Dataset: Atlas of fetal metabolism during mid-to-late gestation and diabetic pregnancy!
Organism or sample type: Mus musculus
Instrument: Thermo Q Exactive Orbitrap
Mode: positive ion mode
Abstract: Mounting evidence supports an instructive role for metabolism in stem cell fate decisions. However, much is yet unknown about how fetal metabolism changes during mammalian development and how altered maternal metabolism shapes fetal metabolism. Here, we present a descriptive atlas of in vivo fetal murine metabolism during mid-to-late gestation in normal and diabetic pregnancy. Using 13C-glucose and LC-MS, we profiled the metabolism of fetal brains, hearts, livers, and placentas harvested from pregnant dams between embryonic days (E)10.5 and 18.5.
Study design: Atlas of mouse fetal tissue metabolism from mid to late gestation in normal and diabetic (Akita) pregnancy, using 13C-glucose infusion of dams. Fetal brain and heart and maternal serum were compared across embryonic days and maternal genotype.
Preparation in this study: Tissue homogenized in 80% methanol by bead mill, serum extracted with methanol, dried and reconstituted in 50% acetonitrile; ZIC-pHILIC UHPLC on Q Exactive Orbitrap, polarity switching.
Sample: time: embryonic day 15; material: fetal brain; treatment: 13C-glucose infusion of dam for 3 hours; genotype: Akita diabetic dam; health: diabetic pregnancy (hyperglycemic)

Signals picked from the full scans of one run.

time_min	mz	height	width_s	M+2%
18.29	759.3192	1.5e4	17	-
18.29	128.9572	1.4e4	24	-
18.29	612.8353	1.4e4	24	-
18.29	717.3280	1.4e4	20	-
18.29	990.7551	1.3e4	20	-
18.29	760.7902	1.3e4	24	-
18.29	801.3102	1.2e4	20	-
18.29	948.7617	1.2e4	17	-
18.29	581.8345	1.2e4	17	-
18.29	782.7729	1.1e4	28	-
18.29	707.8080	1.1e4	17	-
18.29	885.2928	1.1e4	17	-
18.29	675.3374	1.1e4	17	-
18.29	665.8170	1.0e4	17	-
18.29	927.2835	9.6e3	14	-
18.29	664.3459	9.4e3	20	-
18.29	633.3459	9.3e3	20	-
18.29	706.3372	9.1e3	17	-
18.29	833.7803	9.1e3	17	-
18.29	928.7543	9.0e3	20	-
18.29	844.7703	8.9e3	20	-
18.29	957.7841	8.6e3	17	-
18.29	720.7734	8.3e3	24	-
18.29	748.3280	8.1e3	17	-
18.29	728.3188	8.0e3	17	-
18.29	917.7630	7.6e3	14	-
18.29	804.7537	7.2e3	17	-
18.29	658.7703	6.6e3	17	-
18.29	812.3003	6.5e3	17	-
18.29	300.2004	5.4e3	159	-
18.34	106.9715	2.4e5	24	-
18.34	274.9348	1.9e5	24	-
18.34	358.9168	1.2e5	34	-
18.34	212.9349	8.5e4	24	-
18.34	252.9272	6.7e4	28	-
18.34	140.9710	6.0e4	69	-
18.34	442.8988	4.0e4	34	-
18.34	105.0423	3.0e4	28	-
18.34	579.8626	2.5e4	27	-
18.34	228.9501	2.4e4	69	-
18.34	147.9975	2.2e4	24	-
18.34	358.8911	1.7e4	24	-
18.34	143.9843	1.4e4	35	-
18.34	257.0983	1.4e4	34	-
18.34	104.0083	1.0e4	14	-
18.34	903.7681	8.7e3	21	-
18.40	128.9379	3.1e4	14	-
18.40	236.0721	2.5e4	485	-
18.40	724.8132	1.8e4	14	-
18.40	808.7951	1.6e4	18	-
18.40	671.8309	1.3e4	21	-
18.40	165.0115	1.1e4	31	-
18.40	934.7692	9.7e3	17	-
18.40	976.7592	7.8e3	17	-
18.40	118.0054	7.3e3	76	-
18.40	118.0905	4.7e3	90	-
18.46	732.8001	2.8e4	14	-
18.46	682.8218	2.0e4	21	-
18.46	713.8227	1.5e4	14	-
18.46	640.8313	1.5e4	14	-
18.46	598.8402	1.1e4	24	-
18.46	122.0598	6.0e3	336	-
18.52	250.8906	1.7e5	17	-
18.52	312.8905	9.4e4	17	-
18.52	334.8723	8.1e4	14	-
18.52	290.8828	8.0e4	14	-
18.52	396.8725	5.2e4	14	-
18.52	542.8547	5.1e4	14	-
18.52	356.8541	4.3e4	14	-
18.52	648.8183	3.5e4	14	-
18.52	564.8366	3.2e4	17	-
18.52	374.8907	2.9e4	17	-
18.52	418.8545	2.7e4	14	-
18.52	502.8364	2.6e4	14	-
18.52	396.8466	2.5e4	11	-
18.52	440.8367	1.9e4	11	-
18.52	626.8365	1.8e4	14	-
18.52	268.9010	1.8e4	17	-
18.52	710.8184	1.5e4	14	-
18.52	182.9483	6.7e3	14	-
18.57	350.8463	5.3e4	17	-
18.57	306.8567	4.8e4	17	-
18.57	558.8285	4.3e4	14	-
18.57	228.9089	3.9e4	17	-
18.57	290.9087	3.9e4	17	-
18.57	186.9174	3.1e4	17	-
18.57	272.0317	2.0e4	38	-
18.57	84.9115	2.0e4	28	-
18.57	224.9115	1.5e4	17	-
18.57	228.0058	9.9e3	45	-
18.57	86.9089	7.9e3	17	-
18.57	212.0774	5.8e3	24	-
18.63	266.8644	1.4e5	17	-
18.63	328.8644	7.7e4	14	-
18.63	428.8204	3.7e4	14	-
18.63	574.8025	3.5e4	14	-
18.63	390.8645	2.3e4	14	-
18.63	156.9449	2.3e4	34	-
18.63	268.8625	2.0e4	20	-
18.63	490.8206	1.6e4	14	-
18.63	144.9211	1.2e4	17	-
18.63	284.8749	9.9e3	17	-
18.63	144.9319	8.6e3	14	-
18.63	118.1002	7.2e3	58	-
18.69	202.8912	5.6e4	34	-
18.69	306.8826	5.1e4	31	-
18.69	80.9541	5.0e4	34	-
18.69	590.7764	4.5e4	17	-
18.69	244.8826	4.4e4	34	-
18.69	322.8307	3.7e4	24	-
18.69	366.8203	3.7e4	17	-
18.69	628.7320	2.8e4	17	-
18.69	160.9217	2.7e4	27	-
18.69	690.7314	1.4e4	13	-
18.69	404.7759	1.3e4	31	-
18.69	144.9072	1.3e4	31	-
18.69	124.9433	1.1e4	38	-
18.69	136.9457	1.0e4	27	-
18.75	282.8383	1.7e5	31	-
18.75	344.8383	8.4e4	31	-
18.75	606.7502	5.5e4	31	-
18.75	160.9547	3.1e4	27	-
18.75	406.8385	2.7e4	31	-
18.75	544.7506	2.5e4	31	-
18.75	728.6874	2.2e4	17	-
18.75	646.7036	2.0e4	35	-
18.75	213.0934	2.0e4	28	-
18.75	482.7502	1.4e4	31	-
18.75	928.5980	1.2e4	31	-
18.75	384.7919	1.1e4	38	-
18.75	546.7483	1.1e4	31	-
18.80	122.9452	1.6e5	38	-
18.80	444.7942	5.5e4	27	-
18.80	382.7941	4.3e4	27	-
18.80	338.8045	3.6e4	31	-
18.80	644.7060	3.6e4	34	-
18.80	744.6615	3.3e4	35	-
18.80	160.8460	2.6e4	27	-
18.80	608.7484	2.1e4	27	-
18.80	706.7058	2.0e4	28	-
18.80	160.8952	1.8e4	24	-
18.80	746.6599	1.7e4	31	-
18.80	806.6616	1.4e4	38	-
18.80	446.7921	1.3e4	31	-
18.80	250.1547	1.2e4	55	-
18.80	160.8924	1.1e4	31	-
18.80	626.7227	1.1e4	35	-
18.80	808.6604	1.1e4	21	-
18.80	582.7052	1.1e4	55	-
18.80	436.7232	9.4e3	55	-
18.80	138.9365	6.2e3	27	-
18.86	360.8121	2.2e5	28	-
18.86	322.8565	2.0e5	24	-
18.86	198.9220	8.1e4	58	-
18.86	176.8489	7.7e4	13	-
18.86	398.7681	6.9e4	28	-
18.86	362.8100	6.0e4	28	-
18.86	232.0394	5.8e4	69	-
18.86	176.8115	4.7e4	31	-
18.86	324.8543	4.7e4	31	-
18.86	94.9050	4.3e4	31	-
18.86	176.9021	4.1e4	24	-
18.86	172.9188	4.1e4	76	-
18.86	462.7659	4.0e4	28	-
18.86	284.8364	3.6e4	34	-
18.86	506.7945	2.9e4	27	-
18.86	94.9405	2.7e4	34	-
18.86	153.9572	2.7e4	96	-
18.86	822.6358	2.5e4	31	-
18.86	164.8970	2.3e4	27	-
18.86	94.9325	2.2e4	13	-
18.86	346.8363	2.1e4	27	-
18.86	176.8811	2.1e4	21	-
18.86	724.6781	2.0e4	31	-
18.86	356.7762	1.9e4	21	-
18.86	562.7218	1.8e4	31	-
18.86	157.9790	1.7e4	76	-
18.86	176.8850	1.7e4	17	-
18.86	372.7503	1.5e4	24	-
18.86	610.7015	1.5e4	27	-
18.86	176.8615	1.3e4	21	-
18.86	176.8903	1.3e4	17	-
18.86	498.7237	1.3e4	41	-
18.86	340.8028	1.3e4	24	-
18.86	708.7033	1.2e4	31	-
18.86	692.6787	1.1e4	38	-
18.86	611.7010	1.1e4	34	-
18.86	922.5908	1.1e4	31	-
18.86	680.6523	1.1e4	51	-
18.86	711.6559	1.1e4	45	-
18.86	853.6022	1.1e4	31	-
18.86	682.6603	1.1e4	38	-
18.86	240.8857	9.9e3	28	-
18.86	882.5697	9.9e3	48	-
18.86	351.1299	9.1e3	103	-
18.86	94.9422	8.9e3	21	-
18.86	734.6687	8.7e3	38	-
18.86	752.6456	8.5e3	24	-
18.86	962.5451	8.0e3	48	-
18.86	78.9484	7.6e3	20	-
18.91	438.7862	1.8e5	24	39
18.91	218.8650	1.4e5	24	-
18.91	243.9795	1.2e5	45	-
18.91	180.8707	1.2e5	24	-
18.91	476.7419	1.2e5	24	-
18.91	234.8389	1.1e5	24	-
18.91	300.8101	1.1e5	24	-
18.91	460.7680	1.0e5	28	-
18.91	316.7840	1.0e5	24	-
18.91	638.6977	9.8e4	38	-
18.91	622.7240	9.6e4	38	47
18.91	422.8123	9.4e4	28	-
18.91	538.7422	8.9e4	24	-
18.91	522.7683	8.0e4	28	-
18.91	277.0936	7.8e4	79	-
18.91	660.6796	7.0e4	35	42
18.91	262.8546	6.9e4	28	-
18.91	176.8667	6.5e4	24	-
18.91	176.9383	5.7e4	17	-
18.91	414.7421	5.7e4	24	-
18.91	240.8727	5.6e4	24	-
18.91	176.8683	5.0e4	21	-
18.91	478.7400	4.9e4	27	-
18.91	176.8142	4.8e4	17	-
18.91	354.7782	4.8e4	28	-
18.91	176.8827	4.6e4	24	-
18.91	560.7240	4.6e4	31	-
18.91	540.7403	4.3e4	24	-
18.91	176.8985	4.0e4	35	-
18.91	676.6534	3.9e4	38	-
18.91	738.6526	3.8e4	34	-
18.91	194.8762	3.5e4	83	-
18.91	370.7521	3.3e4	27	-
18.91	576.6976	3.2e4	55	-
18.91	524.7661	2.8e4	28	-
18.91	424.8103	2.8e4	24	-
18.91	176.8648	2.8e4	28	-
18.91	254.8639	2.8e4	76	-
18.91	280.8265	2.5e4	24	-
18.91	860.5922	2.3e4	34	91
18.91	98.9260	2.3e4	28	-
18.91	416.7401	2.3e4	27	-
18.91	400.7660	2.2e4	28	-
18.91	222.9009	2.2e4	27	-
18.91	776.6089	2.1e4	34	-
18.91	838.6101	2.1e4	31	-
18.91	176.8429	2.0e4	21	-
18.91	245.9779	1.9e4	38	-
18.91	740.6521	1.9e4	27	81
18.91	578.6957	1.8e4	34	-
18.91	216.9085	1.8e4	76	-
18.91	844.6173	1.8e4	38	69
18.91	840.6083	1.8e4	27	-
18.91	178.8469	1.8e4	24	-
18.91	273.0723	1.7e4	45	-
18.91	176.9079	1.6e4	17	-
18.91	798.5899	1.5e4	55	-
18.91	318.7820	1.5e4	21	-
18.91	143.9263	1.5e4	21	-
18.91	198.8977	1.5e4	27	-
18.91	380.7819	1.5e4	17	-
18.91	342.8261	1.5e4	17	-
18.91	81.9881	1.4e4	21	-
18.91	420.7502	1.4e4	65	-
18.91	598.6791	1.4e4	38	-
18.91	112.9311	1.3e4	48	-
18.91	178.9364	1.3e4	17	-
18.91	178.8646	1.3e4	21	-
18.91	842.6102	1.2e4	31	-
18.91	699.6659	1.2e4	31	-
18.91	302.8082	1.2e4	17	-
18.91	698.6341	1.2e4	55	-
18.91	176.8873	1.1e4	13	-
18.91	178.8095	1.0e4	13	-
18.91	236.8369	1.0e4	14	-
18.91	946.5694	1.0e4	38	-
18.91	351.0976	1.0e4	35	-
18.91	784.6470	9.6e3	34	-
18.91	800.5876	9.2e3	48	-
18.91	568.7102	9.0e3	52	-
18.91	228.8848	8.9e3	17	-
18.91	160.9289	8.3e3	24	-
18.91	668.6653	7.8e3	52	-
18.97	252.0476	1.4e5	72	-
18.97	288.0055	1.3e5	62	18
18.97	79.9900	9.3e4	28	-
18.97	640.6964	4.8e4	38	31
18.97	178.8788	4.7e4	24	-
18.97	760.6353	3.6e4	48	-
18.97	137.9798	3.6e4	93	-
18.97	722.6795	3.3e4	38	-
18.97	124.0966	2.9e4	846	-
18.97	152.9196	2.8e4	83	-
18.97	421.1714	2.4e4	72	-
18.97	762.6342	2.3e4	38	-
18.97	89.0688	1.4e4	35	-
18.97	824.6348	1.4e4	34	-
18.97	649.6881	1.4e4	21	-
18.97	750.6431	1.4e4	21	-
18.97	792.6342	1.3e4	31	-
18.97	260.8979	1.3e4	38	-
18.97	778.6076	1.3e4	48	-
18.97	480.7376	1.2e4	14	-
18.97	200.9204	1.2e4	38	-
18.97	250.0635	1.0e4	62	-
18.97	159.9581	1.0e4	31	-
18.97	733.6688	9.9e3	34	-
18.97	664.6777	9.8e3	34	-
18.97	187.0724	8.5e3	31	-
18.97	118.1201	6.4e3	146	-
19.03	251.0533	1.3e5	65	-
19.03	678.6517	2.6e4	34	-
19.03	876.5647	1.4e4	48	-
19.03	960.5474	1.3e4	41	-
19.03	250.0363	1.2e4	65	-
19.03	600.7091	1.2e4	41	-
19.03	803.6250	1.0e4	38	-
19.03	719.6431	1.0e4	34	-
19.03	650.6880	1.0e4	35	-
19.03	350.0055	1.0e4	69	-
19.09	700.6649	1.1e4	55	-
19.09	691.6787	1.1e4	48	-
19.09	619.6873	8.0e3	48	-
19.09	618.6882	7.7e3	48	-
19.09	591.7230	7.6e3	48	-
19.15	250.0946	1.3e4	52	-
19.15	279.0918	9.3e3	96	-
19.20	212.0575	2.9e4	24	-
19.20	250.0914	1.2e4	86	-
19.20	679.6551	6.7e3	28	-
19.20	101.0710	5.8e3	215	-
19.26	118.1000	7.1e3	212	-
19.32	99.0554	4.9e3	112	-
19.38	212.0631	2.9e4	24	-
19.38	171.1372	1.0e4	65	-
19.38	252.0544	5.3e3	31	-
19.43	198.0063	5.4e3	24	-
19.43	156.9801	5.3e3	14	-
19.49	577.6971	4.7e3	21	-
19.55	212.1302	4.5e4	58	-
19.55	418.7541	1.1e4	58	-
19.55	342.1684	5.1e3	198	-
19.55	280.8431	4.8e3	28	-
19.60	336.8090	1.8e4	69	-
19.60	500.6994	6.2e3	28	-
19.60	200.1638	4.8e3	87	-
19.66	372.7763	1.2e4	38	-
19.66	454.7224	9.6e3	35	-
19.66	256.8619	7.2e3	24	-
19.66	456.7198	4.7e3	24	-
19.66	118.0818	4.1e3	55	-
19.72	234.8643	2.0e4	35	-
19.72	290.8307	1.3e4	41	-
19.72	332.7873	1.2e4	41	-
19.72	236.8625	7.2e3	41	-
19.72	536.6667	7.0e3	35	-
19.72	374.7740	6.1e3	31	-
19.72	402.7805	6.1e3	31	-
19.72	283.2811	5.8e3	195	-
19.72	252.8401	5.6e3	21	-
19.72	334.7858	5.3e3	14	-
19.72	174.9168	4.7e3	24	-
19.72	376.8007	4.6e3	28	-
19.78	250.8423	2.7e4	42	-
19.78	438.7486	9.7e3	38	-
19.78	520.6920	7.7e3	31	-
19.78	292.8289	6.9e3	31	-
19.78	446.7922	6.3e3	14	-
19.84	212.1265	5.3e4	101	-
19.84	274.8573	1.7e4	28	-
19.84	356.8024	1.4e4	34	-
19.84	320.8353	1.2e4	45	-
19.84	332.8405	1.2e4	31	-
19.84	250.8958	1.1e4	31	-
19.84	174.8953	1.1e4	45	-
19.84	422.7743	8.2e3	17	-
19.84	406.8381	7.4e3	17	-
19.84	235.9023	7.1e3	38	-
19.84	212.9111	7.1e3	17	-
19.84	294.8848	6.1e3	21	-
19.84	462.1442	4.9e3	101	-
19.84	414.7876	4.8e3	14	-
19.89	212.0637	4.1e4	14	-
19.89	218.8907	2.9e4	24	-
19.89	238.8902	1.8e4	31	-
19.89	316.8139	1.4e4	28	-
19.89	212.0742	1.2e4	35	-
19.89	410.8177	1.0e4	21	-
19.89	220.8889	9.4e3	24	-
19.89	590.7762	9.3e3	21	-
19.89	366.8203	8.9e3	24	-
19.89	428.8206	8.2e3	21	-
19.89	316.8670	8.0e3	24	-
19.89	371.9877	7.1e3	14	-
19.89	421.3201	5.0e3	21	-
19.95	234.8690	2.5e4	24	-
19.95	266.8645	2.4e4	28	-
19.95	156.9449	2.0e4	35	-
19.95	258.8832	1.6e4	24	-
19.95	394.8444	1.2e4	24	-
